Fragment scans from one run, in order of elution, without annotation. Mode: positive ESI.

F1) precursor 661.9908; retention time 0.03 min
+++ [over 30%]: 659.9832	661.9865
++ [10 to 30%]: 484.6892	539.0573	369.3625	622.0224
+ [up to 10%]: 500.7733	604.6833	528.7933	624.6160	658.8653	622.8516	582.2084	206.9292

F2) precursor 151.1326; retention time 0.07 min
+++ [over 30%]: 135.1042	134.0960
++ [10 to 30%]: 136.1066	120.0808	151.1307
+ [up to 10%]: 132.0043	137.1085	119.0750	148.1110	148.9721	91.0492	108.0903	100.9517	140.0683

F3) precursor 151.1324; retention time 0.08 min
+++ [over 30%]: 135.1038	134.0965
++ [10 to 30%]: 151.1304	136.1051	120.0817
+ [up to 10%]: 107.0678	105.0674	137.1092	122.0964	95.0885	111.0191	119.0706	142.9589	117.0717

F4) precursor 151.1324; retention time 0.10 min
+++ [over 30%]: 135.1033
++ [10 to 30%]: 134.0963	151.1308
+ [up to 10%]: 136.1069	120.0807	121.0810	122.0920	93.0732	149.1203	91.0509	96.0769	129.0358	130.9623	148.1098

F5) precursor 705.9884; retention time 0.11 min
+++ [over 30%]: 644.0079	645.0071
++ [10 to 30%]: 602.0083	618.8922	269.0794	538.0085	365.1328	688.0120	482.4088	540.0045	364.9464	600.0427	532.8141	489.9873

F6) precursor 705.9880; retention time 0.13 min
+++ [over 30%]: 644.0126	705.9786
++ [10 to 30%]: 602.0129	645.0151	646.0151	545.5962	637.8506	479.2013
+ [up to 10%]: 498.8863	539.0337	373.9586	563.0496	640.0338	335.9889

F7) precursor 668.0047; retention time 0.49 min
+++ [over 30%]: 622.0236
++ [10 to 30%]: 624.0290	576.7364	625.0478	425.0224
+ [up to 10%]: 139.0806	601.9986	626.4417	584.4569	651.0157	425.9255	258.9548	468.9876	383.9261

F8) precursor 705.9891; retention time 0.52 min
+++ [over 30%]: 644.0086	645.0170
++ [10 to 30%]: 582.0362	602.0140	646.0182	449.9627	500.0025	602.0819
+ [up to 10%]: 685.9580	338.1152	497.9886	330.3944	332.2202	583.0051

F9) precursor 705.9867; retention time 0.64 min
+++ [over 30%]: 644.0128
++ [10 to 30%]: 705.9815	645.0070	308.9378
+ [up to 10%]: 666.9708	322.8880	369.8940	557.0727	290.9956	518.0173	342.9667	240.1330	274.9380	373.0162

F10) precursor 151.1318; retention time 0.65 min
+++ [over 30%]: 135.1037
++ [10 to 30%]: 151.1307	136.1070	134.0952	120.0824
+ [up to 10%]: 121.0890	122.0941	128.0227	134.9388	108.0820	115.9608	129.0199	104.0079	94.0627

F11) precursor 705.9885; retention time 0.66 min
+++ [over 30%]: 644.0071	705.9794	645.0034
++ [10 to 30%]: 517.9977	602.0293	537.9991	622.0223	687.1454	540.0088	659.3755	599.8232	347.9121
+ [up to 10%]: 499.9982	644.3407

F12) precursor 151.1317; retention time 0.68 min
+++ [over 30%]: 135.1033
++ [10 to 30%]: 134.0959	151.1328
+ [up to 10%]: 136.1073	120.0790	132.0011	134.9435	92.9868	107.0734	110.0065	106.9738	133.0866	105.0701	108.0799

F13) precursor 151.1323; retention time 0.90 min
+++ [over 30%]: 135.1035
++ [10 to 30%]: 151.1318	136.1077	134.0950	132.0021	120.0808
+ [up to 10%]: 105.0681	122.0964	117.0694	98.9739	105.0518	110.0084	134.9460	106.0598

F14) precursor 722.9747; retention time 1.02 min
+++ [over 30%]: 644.0110
++ [10 to 30%]: 455.9982	421.8448	705.9805	207.0751	211.0663	701.9411	586.9474	645.0078	467.4290	556.1432	623.0248	645.5234	601.9405

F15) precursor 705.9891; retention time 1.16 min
+++ [over 30%]: 644.0069
++ [10 to 30%]: 645.0096
+ [up to 10%]: 646.0123	622.0271	582.0185	480.9934	657.7870	477.9691	371.9637	397.9340	425.8148	551.9551	599.1360	425.1006

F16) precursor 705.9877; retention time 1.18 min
+++ [over 30%]: 644.0051
++ [10 to 30%]: 622.0280	705.9780	601.9980	645.0115
+ [up to 10%]: 645.9974	498.5307	645.1188	564.0794	685.9825	603.0183	497.9843	648.5303	666.9731

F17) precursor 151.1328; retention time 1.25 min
+++ [over 30%]: 135.1027	134.0949
++ [10 to 30%]: 151.1296	136.1051	120.0822
+ [up to 10%]: 91.0529	110.0106	97.9725	122.0963	106.0638	131.9963	105.0558	105.0700	148.1109

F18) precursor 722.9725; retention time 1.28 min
+++ [over 30%]: 644.0070
++ [10 to 30%]: 645.0063	369.4386	529.9466	703.9882	602.0239	711.9683	603.0501	673.2611	680.8838	419.8646	125.9907	645.3312	637.1218

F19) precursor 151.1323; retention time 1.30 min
+++ [over 30%]: 135.1043	134.0970
++ [10 to 30%]: 132.0042	136.1062
+ [up to 10%]: 106.0666	103.0533	128.0159	110.0064	120.0793	124.0126	90.9732	151.1328	121.0891	105.0660

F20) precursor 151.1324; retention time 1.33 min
+++ [over 30%]: 135.1035	134.0959
++ [10 to 30%]: 120.0795	151.1305	122.0963
+ [up to 10%]: 136.1043	105.0782	123.9816	108.0788	121.0894	132.0029	116.9487	128.9827	92.0584

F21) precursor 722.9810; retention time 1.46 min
+++ [over 30%]: 644.0093	645.0125
++ [10 to 30%]: 494.8716	514.3715	582.0258	647.0464	560.9879	720.9871	646.0297	705.9722	440.8236	548.9157	603.0250	706.9644

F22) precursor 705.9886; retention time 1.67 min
+++ [over 30%]: 644.0085	705.9799	645.0089
++ [10 to 30%]: 602.0121
+ [up to 10%]: 620.9201	372.0097	402.9478	358.1650	603.0238	518.0066	644.5021	524.8140	597.9576	543.0237

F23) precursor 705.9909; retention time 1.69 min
+++ [over 30%]: 644.0099
++ [10 to 30%]: 645.0105	602.0131	646.0080
+ [up to 10%]: 685.9721	316.1327	540.9713	400.4630	548.9529	622.0334	338.9868	684.0032	577.8700	437.0002

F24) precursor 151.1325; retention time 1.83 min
+++ [over 30%]: 135.1029	134.0974
++ [10 to 30%]: 151.1301	132.0030	136.1080	112.0109
+ [up to 10%]: 107.0931	119.0174	122.0171	97.9686	107.0705	91.0491	147.1026	94.0607

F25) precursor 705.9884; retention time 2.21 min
+++ [over 30%]: 644.0118	645.0122
++ [10 to 30%]: 705.9822	602.0125	685.9695	393.9652
+ [up to 10%]: 646.0167	160.9910	477.9878	622.0188	689.9906	540.9345	567.9337	602.3655

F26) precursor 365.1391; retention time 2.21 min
+++ [over 30%]: 365.1349
++ [10 to 30%]: 272.1043	297.9454	320.0016	333.2477	349.3615	291.9879	313.2238	276.9151	189.0262	300.0066	331.1801	324.1983	348.9858

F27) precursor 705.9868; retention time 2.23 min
+++ [over 30%]: 644.0113
++ [10 to 30%]: 645.0110	602.0269	622.0237
+ [up to 10%]: 518.0432	246.9971	538.0085	501.9895	578.9902	350.9554	135.0037	289.9510	646.0027	633.4252

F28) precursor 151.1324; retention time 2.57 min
+++ [over 30%]: 135.1034
++ [10 to 30%]: 134.0965	151.1326	136.1075
+ [up to 10%]: 120.0788	110.0565	110.9750	105.0666	132.0007	123.0990	110.0115	108.8966	128.9883	129.0177

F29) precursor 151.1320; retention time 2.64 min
+++ [over 30%]: 135.1037
++ [10 to 30%]: 134.0973	151.1303	120.0803
+ [up to 10%]: 136.1110	107.0713	110.0064	134.1240	110.0627	105.0537	107.0478	108.0778	119.0674	105.0700

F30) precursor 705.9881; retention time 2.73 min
+++ [over 30%]: 644.0091
++ [10 to 30%]: 645.0073	247.9958
+ [up to 10%]: 602.0134	303.9422	484.0275	610.4861	415.9388	574.9603	643.8307	306.9891	686.0557	613.8591	641.5352

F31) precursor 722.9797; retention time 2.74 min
+++ [over 30%]: 644.0087
++ [10 to 30%]: 646.0343	645.0051	306.0171	338.9319	642.0494	558.9487	501.0000	622.0914	193.9944	309.2003	472.4811	541.0085	548.8831

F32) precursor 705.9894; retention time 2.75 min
+++ [over 30%]: 644.0085
++ [10 to 30%]: 645.0146
+ [up to 10%]: 438.3952	301.0761	406.9409	577.1385	622.0237	487.9454	518.0081	521.5187	602.0087	410.1147	581.9951	397.1803

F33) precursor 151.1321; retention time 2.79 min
+++ [over 30%]: 135.1031	134.0946	151.1307
++ [10 to 30%]: 136.1041	132.0006
+ [up to 10%]: 91.0510	90.9770	103.0602	138.0944	134.9436	118.0634	128.0002	133.0660	134.1191

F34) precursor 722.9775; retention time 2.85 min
+++ [over 30%]: 644.0067
++ [10 to 30%]: 622.0186	645.0109	565.0159	411.9303	577.9277	581.2767	566.8671	701.9993	623.0151	309.9638	361.4079	543.4415	219.9799

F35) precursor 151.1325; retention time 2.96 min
+++ [over 30%]: 135.1042
++ [10 to 30%]: 134.0955	151.1299	136.1062
+ [up to 10%]: 132.0018	105.0753	148.1109	93.0674	116.9679	107.0767	149.1226	120.0753	146.9940	91.9324

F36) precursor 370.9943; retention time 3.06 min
+++ [over 30%]: 349.0041	234.0930	342.3884	313.9391	336.9380	357.0136	358.0032	350.9515	229.9280	280.9301	338.9978	133.0981	329.9570	288.9521

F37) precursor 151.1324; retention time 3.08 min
+++ [over 30%]: 135.1038	151.1309	134.0936
++ [10 to 30%]: 136.1073	120.0830
+ [up to 10%]: 105.0691	131.0510	110.0064	137.1161	132.0005	121.0846	134.0342	118.9697	107.0726

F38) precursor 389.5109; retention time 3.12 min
+++ [over 30%]: 360.0096	331.9626	149.0215	346.9142	358.0069	244.8685	329.9821	368.2270	212.1373	199.8985	249.9836	187.0720	312.9278	258.8685

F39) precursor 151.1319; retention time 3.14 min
+++ [over 30%]: 135.1030	134.0950
++ [10 to 30%]: 151.1314	120.0783	136.1061	135.0013
+ [up to 10%]: 105.0730	106.0741	117.0671	133.0636	132.0034	149.0716	104.0038	148.1070

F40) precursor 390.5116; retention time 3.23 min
+++ [over 30%]: 339.9975	149.0271	348.9960	271.9335	360.0106	272.0057	276.9812	150.0256	299.9927	138.9915	270.0107	350.9887	378.0026	212.0098

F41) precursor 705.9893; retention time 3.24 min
+++ [over 30%]: 644.0104	705.9896
++ [10 to 30%]: 645.0121	540.8789	646.0141	518.0114	555.2753
+ [up to 10%]: 423.8993	622.0219	690.0002	305.9996	593.3534	643.5682	627.7829

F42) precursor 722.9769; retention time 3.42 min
+++ [over 30%]: 644.0082
++ [10 to 30%]: 722.9680	391.9147	293.0395	472.4248	402.9799	492.3954	319.8626	448.4948	705.9751	415.8981	644.0831	559.7491	602.0126

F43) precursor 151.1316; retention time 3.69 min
+++ [over 30%]: 135.1033
++ [10 to 30%]: 134.0962	151.1305	136.1071
+ [up to 10%]: 132.0030	105.0700	128.9883	123.0989	108.0882	121.0846	118.0673	122.0589	110.0064	149.0230

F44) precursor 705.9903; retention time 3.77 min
+++ [over 30%]: 644.0071
++ [10 to 30%]: 645.0178	563.0544	657.2159	455.9902	582.0162	603.9393	648.0087	420.9747
+ [up to 10%]: 516.8525	533.3333	266.2727	333.9929	622.0372

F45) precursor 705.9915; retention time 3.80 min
+++ [over 30%]: 644.0082	645.0135
++ [10 to 30%]: 602.0217	487.9148	591.8906	445.0374
+ [up to 10%]: 505.7914	646.0059	386.8882	425.8932	475.4232	408.8865	474.8203	548.4965

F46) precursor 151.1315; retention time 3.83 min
+++ [over 30%]: 135.1039	134.0948
++ [10 to 30%]: 151.1312	149.1203	136.1052	120.0783
+ [up to 10%]: 105.0701	132.0054	118.0685	117.0241	91.0548	148.1094	108.9819	128.9861

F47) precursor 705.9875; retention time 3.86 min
+++ [over 30%]: 644.0087
++ [10 to 30%]: 705.9890	645.0184	646.0225	107.9684	368.9953	179.0005
+ [up to 10%]: 652.2255	376.3524	231.0067	569.8990	415.0707	623.9046	538.0132

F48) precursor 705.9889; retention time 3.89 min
+++ [over 30%]: 644.0079
++ [10 to 30%]: 705.9901	645.0045	477.0474	544.5092	602.0190	583.0102	642.7860	437.0628	453.0415	454.9752	561.9971	346.9923	609.9209

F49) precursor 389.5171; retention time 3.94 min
+++ [over 30%]: 349.0033	149.0244	339.9954	347.8900	291.9233	328.9565	328.9854	311.9677	354.0230	147.9754	369.9938	354.1766	347.2593	378.9914

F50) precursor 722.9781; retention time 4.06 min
+++ [over 30%]: 644.0065
++ [10 to 30%]: 645.0162	369.3892	663.9628	722.9734	511.9058	464.9327	688.3776	469.9109	509.0280	395.8805	622.0251	500.8532	659.8411

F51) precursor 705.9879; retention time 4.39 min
+++ [over 30%]: 644.0052
++ [10 to 30%]: 645.0155	549.9050	371.9679	683.8633	323.9441	647.9684
+ [up to 10%]: 501.8114	554.4553	489.4194	685.0348	582.0004	449.7056	477.9826

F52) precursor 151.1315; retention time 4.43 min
+++ [over 30%]: 135.1039	134.0961
++ [10 to 30%]: 136.1065	120.0791	151.1290
+ [up to 10%]: 132.0098	115.0583	118.0663	148.1183	106.0645	122.0173	137.1069	105.0681	108.0862

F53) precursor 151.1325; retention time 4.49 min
+++ [over 30%]: 135.1051	134.0951
++ [10 to 30%]: 151.1306	120.0819
+ [up to 10%]: 132.0024	136.1062	121.0869	105.0700	95.0846	91.0508	130.0597	109.0192	116.0573	110.0085

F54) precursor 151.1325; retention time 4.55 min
+++ [over 30%]: 135.1045
++ [10 to 30%]: 134.0959	151.1312
+ [up to 10%]: 136.1042	120.0790	116.9940	134.9390	103.0501	112.0089	106.0687	107.1036	128.0183	122.0568	122.0964

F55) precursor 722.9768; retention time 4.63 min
+++ [over 30%]: 644.0073
++ [10 to 30%]: 645.0112	582.0113	562.0226	420.9953	365.9966	276.9980	195.1327	596.9270	483.3405	479.8815	663.7475	446.8866
+ [up to 10%]: 678.9539

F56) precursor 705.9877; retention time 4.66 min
+++ [over 30%]: 644.0086
++ [10 to 30%]: 645.0096	622.0312	444.4119	601.9969	518.0005	405.1884
+ [up to 10%]: 260.0194	135.0014	666.4315	373.9355	497.3806	554.8628	632.5140

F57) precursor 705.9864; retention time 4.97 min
+++ [over 30%]: 644.0088	645.0092
++ [10 to 30%]: 705.9897	365.1331	488.9532	582.0034	486.9573	498.8781	521.8966
+ [up to 10%]: 659.6832	642.1460	433.9898	646.0110	515.2166

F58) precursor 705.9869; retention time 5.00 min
+++ [over 30%]: 644.0102	705.9903
++ [10 to 30%]: 645.0068	296.7205	573.9068	523.8761	520.0159	408.9551	477.9828	557.8441	191.0155	360.8901	537.1093	209.9865

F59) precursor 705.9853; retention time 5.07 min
+++ [over 30%]: 644.0092
++ [10 to 30%]: 645.0056	643.5687	602.0254	403.9158	378.9245	622.0493	509.8907
+ [up to 10%]: 618.9389	665.9440	609.9458	184.0738	474.9679	396.9585

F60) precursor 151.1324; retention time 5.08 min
+++ [over 30%]: 135.1040
++ [10 to 30%]: 134.0957	151.1290	136.1067	120.0792
+ [up to 10%]: 110.0085	132.0026	133.0064	136.0092	137.0603	133.0844	122.0999	94.0705	132.0815

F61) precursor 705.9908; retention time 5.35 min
+++ [over 30%]: 644.0118
++ [10 to 30%]: 645.0125	549.7978	432.4653	376.9514	512.3699	429.9237	435.9072	215.2186	294.0184	375.9899	644.8568	574.8463	268.8903

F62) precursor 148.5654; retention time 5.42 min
+++ [over 30%]: 135.1039
++ [10 to 30%]: 134.0948
+ [up to 10%]: 120.0811	107.0727	132.0038	106.0045	92.0584	132.9627	124.0161	125.9885	136.1039	110.0086	128.9839	131.0717

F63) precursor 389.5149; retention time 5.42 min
+++ [over 30%]: 377.0053	149.0239	329.2379	349.0083	253.0991	340.0017	254.9229	369.0221	160.9204	245.9505	265.0531	348.0126	189.9577	219.9947

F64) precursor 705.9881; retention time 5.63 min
+++ [over 30%]: 644.0092
++ [10 to 30%]: 645.0105	646.0164	430.8323	637.0877	641.3445	615.3943	192.9843	192.9483	499.9545	184.0658	623.9998	583.4338	564.5342

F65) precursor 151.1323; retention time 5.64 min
+++ [over 30%]: 135.1040
++ [10 to 30%]: 134.0956	151.1301	120.0801	136.1092
+ [up to 10%]: 132.0023	105.0729	138.0500	107.0686	91.0530	118.0642	103.0542	121.0782	133.0845

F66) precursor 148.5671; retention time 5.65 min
+++ [over 30%]: 135.1037	134.0954
++ [10 to 30%]: 120.0812	106.0048	124.0153
+ [up to 10%]: 131.9976	128.9704	105.0294	130.0212	136.1068	119.0741	106.0681	134.9437	132.0762

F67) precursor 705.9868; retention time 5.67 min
+++ [over 30%]: 644.0085
++ [10 to 30%]: 645.0145	566.0099	624.9142	598.3963	444.3575	641.8732	616.9894
+ [up to 10%]: 399.4404	602.0162	184.0791	441.4048	110.9541	282.9955

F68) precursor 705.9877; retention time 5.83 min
+++ [over 30%]: 644.0089
++ [10 to 30%]: 705.9866	644.4823	504.9912	645.0123	622.0278	477.8570	581.9496	300.9765	301.9510	391.9509	459.9731	626.5230	647.2095

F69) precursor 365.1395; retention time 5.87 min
+++ [over 30%]: 365.1371
++ [10 to 30%]: 276.9617	191.9682	339.0898	352.9270	282.1125	281.0838	339.1778	103.9938	343.0999	202.9577	341.2287	357.2284	220.9405

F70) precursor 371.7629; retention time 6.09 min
+++ [over 30%]: 349.0034	339.0002	330.9922	313.1961	111.1199	335.2129	357.0104	343.2287	243.9294	153.9120	317.2524	209.0303	184.9633	358.0116

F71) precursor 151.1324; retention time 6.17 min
+++ [over 30%]: 135.1040
++ [10 to 30%]: 134.0965	120.0806	151.1297
+ [up to 10%]: 136.1071	105.0688	93.0676	148.1130	122.0613	104.0489	106.0886	119.0720	134.9481	117.0707

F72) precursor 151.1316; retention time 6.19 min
+++ [over 30%]: 135.1030
++ [10 to 30%]: 134.0961
+ [up to 10%]: 120.0791	151.1286	136.1075	137.1063	106.0627	128.9863	88.9648	94.0802	108.0718	121.0850	111.0075	91.0521

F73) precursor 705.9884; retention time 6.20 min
+++ [over 30%]: 644.0071
++ [10 to 30%]: 645.0170	475.1418	705.9818	602.0038	107.9684	582.0408	646.0371	404.3682	497.9897	703.7256	602.3029	647.8678	510.3811

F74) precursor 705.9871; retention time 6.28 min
+++ [over 30%]: 644.0113	645.0112
++ [10 to 30%]: 602.0281	564.5557	518.5878	613.2834	550.9235
+ [up to 10%]: 184.0659	577.4072	581.5416	370.0555	611.9288	658.9068	540.0147

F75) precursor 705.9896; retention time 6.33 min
+++ [over 30%]: 644.0071
++ [10 to 30%]: 705.9791	645.0153	563.5304
+ [up to 10%]: 440.9874	602.0031	617.7240	380.3946	643.6703	452.9744	594.8096	564.5344	264.9563	603.0456

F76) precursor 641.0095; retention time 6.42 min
+++ [over 30%]: 602.0074	579.3604	270.0668	514.8604	606.3395	546.4579	516.8628	522.4566	379.9253	498.9498	577.9481	619.0043	450.7748	569.5643

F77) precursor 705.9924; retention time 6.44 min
+++ [over 30%]: 644.0052
++ [10 to 30%]: 197.9314	622.0134	343.9487	660.3691	621.3882	638.8140	645.0039	673.3301	451.4511	420.9692	313.2069
+ [up to 10%]: 623.9855	331.9600

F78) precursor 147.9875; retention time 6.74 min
+++ [over 30%]: 135.1045
++ [10 to 30%]: 134.0952	120.0795	106.0041
+ [up to 10%]: 138.0900	119.0809	130.9603	139.0599	104.0041	105.9471	132.0055	123.9575	136.1093	100.9319

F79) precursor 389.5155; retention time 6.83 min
+++ [over 30%]: 349.0162	360.0080	343.0743	356.8564	349.9984	360.1384	247.9336	323.2249	208.9124	369.0150	135.0317	368.9691	264.9142	270.9701

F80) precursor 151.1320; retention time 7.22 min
+++ [over 30%]: 135.1040	134.0954
++ [10 to 30%]: 151.1293	120.0801
+ [up to 10%]: 136.1066	122.0972	133.0895	128.9870	107.0753	110.9752	108.0791	122.0614	116.0468	149.1180

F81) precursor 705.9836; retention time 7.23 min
+++ [over 30%]: 644.0076	646.0054
++ [10 to 30%]: 645.0007	563.5316	574.4272	705.9742	703.5465	418.8713	602.0053	421.9521	684.7182	366.1382	597.9252	508.8977

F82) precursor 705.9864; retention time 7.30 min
+++ [over 30%]: 644.0060
++ [10 to 30%]: 645.0150	647.3615	589.3425	376.7740	569.9285	439.9683	511.8841	563.5230	606.8834	442.8701
+ [up to 10%]: 627.1909	619.8460	624.8704

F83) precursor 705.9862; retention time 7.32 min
+++ [over 30%]: 644.0054
++ [10 to 30%]: 602.0320	355.8870	664.5587	646.0279	684.8273	563.5262	630.3846	656.5334	487.0717	184.0713	566.0391	311.9330	458.4805

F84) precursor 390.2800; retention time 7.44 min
+++ [over 30%]: 360.0154	348.9998	297.9975	201.1644	337.0484	218.9190	339.6622	330.0048	358.0096	337.9954	331.9889	143.9938	351.0083	363.2422

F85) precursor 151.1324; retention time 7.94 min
+++ [over 30%]: 135.1043
++ [10 to 30%]: 134.0962	151.1298	136.1080
+ [up to 10%]: 120.0792	121.0879	108.0802	88.0138	94.0726	132.0763	134.9438	107.0725	132.0081	139.0645

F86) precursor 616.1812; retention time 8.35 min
+++ [over 30%]: 616.1746	557.1598
++ [10 to 30%]: 558.1609	540.0345
+ [up to 10%]: 614.1847	390.4474	509.3972	555.1663	545.0443	499.1497	541.1809	405.4897	540.0010	401.8152

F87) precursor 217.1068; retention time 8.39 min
+++ [over 30%]: 217.1031
++ [10 to 30%]: 151.9383	181.9847	120.0840	186.9228	154.0701	175.0002	193.0010	172.9396
+ [up to 10%]: 132.9033	177.0041	202.9664	197.0448	148.0047

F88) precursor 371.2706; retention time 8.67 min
+++ [over 30%]: 349.0014	101.9533	329.9975	313.9417	325.1170	329.9541	349.9926	235.9211	289.9414	327.2088	310.9932	310.9322	155.0078	316.9408

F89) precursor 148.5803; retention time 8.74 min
+++ [over 30%]: 135.1041	134.0971
++ [10 to 30%]: 120.0783
+ [up to 10%]: 124.0172	136.1073	118.0687	122.0958	117.0696	103.0524	106.0641	104.0122	130.0282	134.9416	132.0000

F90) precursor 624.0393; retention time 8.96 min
+++ [over 30%]: 622.0289
++ [10 to 30%]: 540.0049
+ [up to 10%]: 477.9882	558.0167	393.9694	455.9846	475.9933	413.9772	415.9721	541.0120	624.0321	331.9526	333.9501	457.9794

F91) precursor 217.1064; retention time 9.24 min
+++ [over 30%]: 217.1050
++ [10 to 30%]: 121.0259	129.9783	193.0012	100.9880	134.0945
+ [up to 10%]: 112.9231	174.9863

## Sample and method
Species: Fusobacterium nucleatum
Instrument: maXis
Material: biofilm extract
Data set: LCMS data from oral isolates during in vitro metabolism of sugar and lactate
